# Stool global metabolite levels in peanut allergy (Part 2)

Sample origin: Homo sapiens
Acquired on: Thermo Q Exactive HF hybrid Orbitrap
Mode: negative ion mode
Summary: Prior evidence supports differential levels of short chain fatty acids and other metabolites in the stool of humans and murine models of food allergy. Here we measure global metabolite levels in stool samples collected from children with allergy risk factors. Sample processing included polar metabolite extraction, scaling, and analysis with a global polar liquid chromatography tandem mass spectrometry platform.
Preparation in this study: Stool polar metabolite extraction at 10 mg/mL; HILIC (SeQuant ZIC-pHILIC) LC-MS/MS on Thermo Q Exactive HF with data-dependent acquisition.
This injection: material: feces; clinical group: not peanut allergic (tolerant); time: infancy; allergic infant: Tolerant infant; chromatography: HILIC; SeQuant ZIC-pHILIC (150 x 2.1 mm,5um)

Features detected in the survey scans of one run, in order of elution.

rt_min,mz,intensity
11.40,450.128,5.3e4
11.40,117.055,4.5e4
11.43,144.066,3.1e5
11.43,167.997,2.7e5
11.43,163.999,2.6e5
11.43,125.005,2.1e5
11.43,121.029,2.0e5
11.43,118.050,1.4e5
11.43,145.050,1.3e5
11.43,149.986,1.2e5
11.43,178.017,9.2e4
11.43,253.083,6.2e4
11.43,129.091,5.1e4
11.43,343.124,4.8e4
11.43,93.018,4.4e4
11.46,209.045,2.7e5
11.46,207.989,1.5e5
11.46,115.076,1.3e5
11.46,226.035,1.2e5
11.46,91.039,5.0e4
11.46,133.086,4.8e4
11.46,383.120,4.7e4
11.46,499.051,4.4e4
11.48,188.008,3.3e5
11.48,161.007,1.1e5
11.48,166.054,1.0e5
11.48,79.956,8.6e4
11.48,149.986,7.8e4
11.48,695.263,7.4e4
11.48,175.024,7.2e4
11.48,99.044,6.6e4
11.48,180.030,6.1e4
11.48,123.679,6.1e4
11.48,94.962,5.4e4
11.48,124.335,5.3e4
11.48,92.021,5.0e4
11.48,292.058,4.4e4
11.48,300.120,4.2e4
11.51,117.018,6.2e4
11.51,462.102,5.7e4
